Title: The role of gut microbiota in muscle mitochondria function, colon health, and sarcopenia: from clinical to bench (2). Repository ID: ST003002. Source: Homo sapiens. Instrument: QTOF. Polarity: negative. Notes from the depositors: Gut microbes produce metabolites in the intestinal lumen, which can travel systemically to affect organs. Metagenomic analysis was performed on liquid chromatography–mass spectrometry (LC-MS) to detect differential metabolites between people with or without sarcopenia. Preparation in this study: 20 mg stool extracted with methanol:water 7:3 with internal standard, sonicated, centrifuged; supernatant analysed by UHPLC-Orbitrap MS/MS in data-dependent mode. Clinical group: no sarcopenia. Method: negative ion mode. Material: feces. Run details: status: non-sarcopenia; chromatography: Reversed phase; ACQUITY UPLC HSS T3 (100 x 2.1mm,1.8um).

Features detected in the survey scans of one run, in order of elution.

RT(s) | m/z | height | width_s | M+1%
57 | 222.992 | 5.2e2 | 11 | -
57 | 290.044 | 3.1e2 | 3 | -
57 | 221.843 | 3.3e2 | 2 | -
57 | 82.955 | 3.3e2 | 6 | -
58 | 143.865 | 4.0e2 | 4 | -
58 | 239.989 | 3.1e2 | 4 | -
58 | 143.036 | 2.9e2 | 3 | -
58 | 130.088 | 1.1e3 | 4 | -
58 | 259.129 | 3.2e2 | 3 | -
58 | 209.013 | 2.6e2 | 3 | -
59 | 133.051 | 2.8e2 | 2 | -
59 | 174.077 | 6.2e2 | 6 | -
59 | 191.002 | 2.7e2 | 4 | -
60 | 189.957 | 1.4e3 | 12 | -
60 | 199.061 | 5.0e2 | 6 | -
60 | 291.989 | 4.9e2 | 12 | -
60 | 140.072 | 3.7e2 | 3 | -
60 | 194.943 | 3.6e2 | 2 | -
60 | 201.077 | 1.2e3 | 5 | -
60 | 354.066 | 6.4e2 | 2 | -
60 | 214.018 | 5.1e2 | 5 | -
60 | 269.921 | 4.1e2 | 11 | -
61 | 249.978 | 1.2e3 | 12 | -
61 | 69.035 | 4.1e2 | 4 | -
61 | 254.067 | 2.8e2 | 6 | -
61 | 144.103 | 4.3e2 | 3 | -
61 | 130.943 | 3.9e2 | 11 | -
62 | 981.016 | 4.3e2 | 10 | -
62 | 393.893 | 3.1e2 | 6 | -
62 | 192.982 | 2.6e2 | 3 | -
62 | 363.942 | 2.4e2 | 5 | -
63 | 165.912 | 2.6e2 | 5 | -
64 | 219.978 | 2.5e2 | 3 | -
65 | 203.104 | 9.4e2 | 2 | -
65 | 93.046 | 7.3e2 | 2 | -
65 | 137.036 | 5.2e2 | 3 | -
65 | 244.093 | 3.7e2 | 3 | -
65 | 184.069 | 1.3e3 | 9 | -
65 | 141.868 | 1.1e3 | 4 | -
65 | 221.845 | 9.8e2 | 3 | -
65 | 257.819 | 8.8e2 | 3 | -
65 | 230.114 | 5.4e2 | 2 | -
65 | 216.926 | 5.0e2 | 14 | -
65 | 194.931 | 3.2e2 | 2 | -
66 | 255.821 | 1.0e3 | 2 | -
66 | 164.836 | 9.4e2 | 2 | -
66 | 143.865 | 8.6e2 | 3 | -
66 | 244.130 | 8.2e2 | 3 | -
66 | 125.874 | 7.0e2 | 2 | -
66 | 127.871 | 5.6e2 | 2 | -
66 | 378.917 | 4.8e2 | 161 | -
66 | 88.989 | 4.7e2 | 8 | -
66 | 955.968 | 2.8e2 | 4 | -
67 | 462.145 | 8.2e2 | 2 | -
67 | 173.093 | 6.5e2 | 3 | -
67 | 435.126 | 5.6e2 | 2 | -
67 | 421.068 | 4.3e2 | 2 | -
67 | 69.035 | 4.1e2 | 2 | -
67 | 983.991 | 3.3e2 | 3 | -
67 | 368.083 | 1.3e3 | 2 | -
67 | 386.093 | 1.3e3 | 4 | -
67 | 92.026 | 1.3e3 | 2 | -
67 | 217.119 | 1.2e3 | 3 | -
67 | 143.045 | 1.2e3 | 3 | -
67 | 183.052 | 1.2e3 | 2 | -
67 | 148.043 | 1.1e3 | 3 | -
67 | 167.021 | 1.0e3 | 2 | -
67 | 191.056 | 1.0e3 | 3 | -
67 | 289.140 | 9.9e2 | 2 | -
67 | 257.114 | 9.7e2 | 2 | -
67 | 82.954 | 9.6e2 | 3 | -
67 | 183.016 | 8.6e2 | 2 | -
67 | 204.087 | 8.6e2 | 2 | -
67 | 359.124 | 8.3e2 | 2 | -
67 | 306.084 | 7.9e2 | 2 | -
67 | 359.074 | 7.5e2 | 2 | -
67 | 238.072 | 6.8e2 | 7 | -
67 | 226.082 | 6.6e2 | 2 | -
67 | 246.099 | 6.5e2 | 3 | -
67 | 305.087 | 5.8e2 | 3 | -
67 | 191.002 | 5.2e2 | 6 | -
67 | 175.062 | 5.0e2 | 4 | -
67 | 357.142 | 4.7e2 | 2 | -
67 | 192.981 | 4.7e2 | 3 | -
67 | 335.145 | 4.7e2 | 2 | -
67 | 260.077 | 4.6e2 | 2 | -
67 | 94.030 | 4.5e2 | 2 | -
67 | 457.117 | 4.5e2 | 2 | -
67 | 316.151 | 4.5e2 | 2 | -
67 | 250.092 | 4.5e2 | 2 | -
67 | 454.116 | 4.4e2 | 2 | -
67 | 497.121 | 4.3e2 | 2 | -
67 | 238.003 | 4.2e2 | 2 | -
67 | 231.050 | 4.1e2 | 3 | -
67 | 198.088 | 3.4e2 | 4 | -
67 | 216.052 | 3.2e2 | 3 | -
67 | 263.073 | 3.2e2 | 2 | -
68 | 134.047 | 1.3e3 | 2 | -
68 | 225.007 | 9.4e2 | 3 | -
68 | 100.077 | 8.4e2 | 2 | -
68 | 170.046 | 8.3e2 | 3 | -
68 | 231.135 | 7.8e2 | 7 | -
68 | 214.072 | 7.3e2 | 4 | -
68 | 287.077 | 6.8e2 | 15 | -
68 | 87.010 | 6.7e2 | 3 | -
68 | 233.065 | 6.1e2 | 4 | -
68 | 133.051 | 5.8e2 | 2 | -
68 | 222.991 | 5.2e2 | 4 | -
68 | 160.063 | 5.0e2 | 4 | -
68 | 292.103 | 5.0e2 | 3 | -
68 | 222.044 | 4.5e2 | 2 | -
68 | 341.063 | 4.5e2 | 2 | -
68 | 288.073 | 4.1e2 | 6 | -
68 | 97.961 | 3.9e2 | 4 | -
68 | 273.108 | 3.7e2 | 2 | -
68 | 336.105 | 3.7e2 | 3 | -
68 | 242.068 | 3.7e2 | 6 | -
68 | 199.063 | 3.6e2 | 6 | -
68 | 258.146 | 3.4e2 | 2 | -
68 | 115.040 | 3.4e2 | 5 | -
68 | 165.042 | 1.2e3 | 4 | -
68 | 306.058 | 6.9e2 | 2 | -
68 | 203.055 | 4.2e2 | 6 | -
68 | 235.078 | 3.4e2 | 2 | -
69 | 155.046 | 1.2e3 | 3 | -
69 | 243.062 | 8.6e2 | 3 | -
69 | 279.038 | 5.3e2 | 2 | -
69 | 173.045 | 5.2e2 | 7 | -
69 | 154.052 | 4.9e2 | 3 | -
69 | 201.041 | 4.1e2 | 6 | -
70 | 211.969 | 6.7e2 | 5 | -
70 | 317.097 | 5.0e2 | 3 | -
70 | 291.988 | 5.0e2 | 4 | -
70 | 245.067 | 4.3e2 | 4 | -
70 | 174.077 | 1.2e3 | 4 | -
70 | 283.930 | 1.1e3 | 4 | -
70 | 140.036 | 7.6e2 | 6 | -
70 | 285.928 | 7.1e2 | 3 | -
70 | 121.992 | 4.3e2 | 5 | -
71 | 319.908 | 7.4e2 | 3 | -
71 | 173.082 | 6.8e2 | 4 | -
71 | 321.904 | 6.3e2 | 4 | -
71 | 156.066 | 2.9e2 | 4 | -
71 | 260.023 | 2.8e2 | 6 | -
71 | 113.061 | 1.3e3 | 3 | -
71 | 301.973 | 5.7e2 | 3 | -
71 | 69.035 | 4.8e2 | 3 | -
71 | 217.026 | 4.2e2 | 2 | -
71 | 263.913 | 3.5e2 | 3 | -
71 | 332.019 | 3.3e2 | 3 | -
72 | 186.077 | 1.3e3 | 3 | -
72 | 83.051 | 6.6e2 | 4 | -
72 | 244.044 | 4.7e2 | 3 | -
72 | 279.018 | 3.8e2 | 2 | -
72 | 981.016 | 3.4e2 | 18 | -
72 | 184.062 | 1.2e3 | 3 | -
72 | 161.045 | 9.5e2 | 10 | -
72 | 190.072 | 5.4e2 | 3 | -
72 | 197.045 | 4.4e2 | 4 | -
72 | 299.889 | 3.9e2 | 2 | -
72 | 182.046 | 3.6e2 | 6 | -
72 | 97.960 | 3.1e2 | 4 | -
73 | 116.018 | 6.3e2 | 4 | -
73 | 241.081 | 4.8e2 | 4 | -
73 | 393.892 | 3.0e2 | 16 | -
74 | 259.130 | 1.4e3 | 8 | -
74 | 232.028 | 5.1e2 | 2 | -
74 | 199.062 | 4.1e2 | 3 | -
74 | 265.078 | 7.6e2 | 3 | -
74 | 209.012 | 5.7e2 | 7 | -
74 | 221.987 | 4.1e2 | 4 | -
74 | 321.082 | 4.0e2 | 4 | -
74 | 112.041 | 2.7e2 | 4 | -
74 | 219.012 | 2.5e2 | 2 | -
75 | 99.009 | 7.0e2 | 6 | -
75 | 120.039 | 6.5e2 | 4 | -
75 | 296.007 | 5.9e2 | 3 | -
75 | 291.987 | 4.5e2 | 11 | -
75 | 271.926 | 3.8e2 | 3 | -
75 | 157.863 | 3.2e2 | 3 | -
75 | 125.874 | 1.1e3 | 63 | -
75 | 285.880 | 8.9e2 | 5 | -
75 | 176.075 | 7.2e2 | 4 | -
75 | 325.941 | 7.1e2 | 4 | -
75 | 277.860 | 5.0e2 | 4 | -
75 | 249.903 | 3.1e2 | 3 | -
76 | 197.068 | 1.4e3 | 3 | -
76 | 254.068 | 6.0e2 | 6 | -
76 | 327.938 | 4.7e2 | 3 | -
76 | 216.088 | 1.2e3 | 4 | -
76 | 243.883 | 5.6e2 | 4 | -
76 | 341.135 | 3.2e2 | 3 | -
77 | 127.871 | 8.1e2 | 30 | -
77 | 241.884 | 7.2e2 | 5 | -
77 | 279.858 | 5.5e2 | 3 | -
77 | 384.934 | 3.9e2 | 73 | -
77 | 140.035 | 9.2e2 | 4 | -
77 | 288.072 | 8.7e2 | 4 | -
77 | 130.943 | 4.3e2 | 67 | -
77 | 88.989 | 3.1e2 | 6 | -
